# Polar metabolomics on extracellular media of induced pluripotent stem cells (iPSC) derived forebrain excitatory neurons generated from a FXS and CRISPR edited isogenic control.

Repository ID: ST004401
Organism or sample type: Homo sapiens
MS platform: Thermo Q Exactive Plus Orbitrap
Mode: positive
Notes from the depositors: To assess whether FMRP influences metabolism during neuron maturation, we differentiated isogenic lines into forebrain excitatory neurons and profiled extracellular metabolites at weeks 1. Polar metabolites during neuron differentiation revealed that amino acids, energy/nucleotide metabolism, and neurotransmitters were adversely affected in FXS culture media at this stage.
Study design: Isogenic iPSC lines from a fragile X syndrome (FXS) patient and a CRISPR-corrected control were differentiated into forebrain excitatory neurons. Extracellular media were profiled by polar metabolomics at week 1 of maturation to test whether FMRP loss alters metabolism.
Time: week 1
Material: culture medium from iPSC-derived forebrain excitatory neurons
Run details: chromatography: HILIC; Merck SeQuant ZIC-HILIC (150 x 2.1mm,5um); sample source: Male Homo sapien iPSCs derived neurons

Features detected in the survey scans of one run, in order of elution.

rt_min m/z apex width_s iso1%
11.51 398.265 2.4e4 32 -
11.51 168.946 2.1e4 22 -
11.51 132.077 2.0e4 26 -
11.51 123.081 1.8e4 23 -
11.54 142.948 8.5e4 80 -
11.54 203.956 4.3e4 42 -
11.54 169.142 3.8e4 144 -
11.54 240.170 2.2e4 16 -
11.54 187.144 2.1e4 25 -
11.54 253.965 1.9e4 13 -
11.56 164.930 7.0e4 78 -
11.56 582.273 2.9e4 55 -
11.56 257.930 2.4e4 52 -
11.56 189.123 2.4e4 42 -
11.59 96.958 8.1e4 81 -
11.59 188.129 3.0e4 84 -
11.59 186.912 2.8e4 70 -
11.59 213.123 2.6e4 70 -
11.59 137.107 2.1e4 74 -
11.59 119.093 2.0e4 16 -
11.59 118.045 1.8e4 15 -
11.61 235.080 3.1e4 49 -
11.61 154.053 2.6e4 23 -
11.61 192.102 2.3e4 17 -
11.61 126.128 2.2e4 9 -
11.63 70.066 2.0e5 38 -
11.63 182.081 1.5e4 10 -
11.66 133.097 2.7e5 19 7
11.66 226.936 4.7e4 77 -
11.66 71.069 2.8e4 23 -
11.66 173.992 2.6e4 9 -
11.66 167.082 2.2e4 22 -
11.66 209.154 1.9e4 13 -
11.68 242.175 3.0e4 9 -
11.68 106.053 2.7e4 35 -
11.68 232.040 2.6e4 51 -
11.68 143.011 2.1e4 15 -
11.71 157.108 4.2e4 23 -
11.71 206.025 3.0e4 22 -
11.71 600.283 2.9e4 61 -
11.71 220.925 2.6e4 73 -
11.71 117.960 2.4e4 13 -
11.71 326.280 2.0e4 22 -
11.73 234.918 3.1e4 70 -
11.73 194.940 2.8e4 41 -
11.73 176.092 2.6e4 74 -
11.73 186.149 2.2e4 19 -
11.73 253.023 2.0e4 12 -
11.75 104.071 3.3e5 7 -
11.75 260.912 5.4e4 70 -
11.75 153.066 2.6e4 55 -
11.75 179.997 1.9e4 16 -
11.78 187.108 2.5e4 86 -
11.80 188.942 2.5e4 23 -
11.80 232.170 2.4e4 61 -
11.80 130.098 1.9e4 15 -
11.80 146.060 1.8e4 12 -
11.83 118.082 8.2e4 25 -
11.83 217.950 5.1e4 76 -
11.83 221.186 2.5e4 16 -
11.83 124.004 2.5e4 54 -
11.83 190.134 1.7e4 10 -
11.83 98.985 1.7e4 13 -
11.85 219.989 3.8e4 74 -
11.85 212.105 3.3e4 20 -
11.85 81.070 2.5e4 17 -
11.85 129.070 1.8e4 12 -
11.85 257.006 1.6e4 10 -
11.88 108.081 3.4e4 12 -
11.88 149.071 2.8e4 48 -
11.88 373.322 2.7e4 17 -
11.88 170.065 2.2e4 16 -
11.88 301.147 2.0e4 9 -
11.88 150.103 1.9e4 10 -
11.90 216.066 3.7e4 38 -
11.90 212.033 3.5e4 76 -
11.90 182.032 2.2e4 15 -
11.90 147.065 2.1e4 38 -
11.90 340.267 2.0e4 23 -
11.92 70.066 2.0e5 6 -
11.92 87.045 1.9e4 16 -
11.95 183.029 2.8e4 44 -
11.95 165.102 2.6e4 72 -
11.97 131.118 4.5e5 13 -
11.97 118.082 8.2e4 52 -
11.97 211.952 2.8e4 64 -
11.97 74.090 2.6e4 9 -
11.97 84.056 2.4e4 46 -
12.00 142.052 4.7e4 109 -
12.00 212.084 4.1e4 16 -
12.00 116.002 3.4e4 93 -
12.00 132.077 2.5e4 17 -
12.00 97.065 2.4e4 10 -
12.00 117.960 2.0e4 7 -
12.00 228.196 1.8e4 15 -
12.02 120.056 2.2e4 28 -
12.02 235.181 2.0e4 19 -
12.02 79.022 1.9e4 12 -
12.02 240.170 1.9e4 15 -
12.02 198.124 1.8e4 13 -
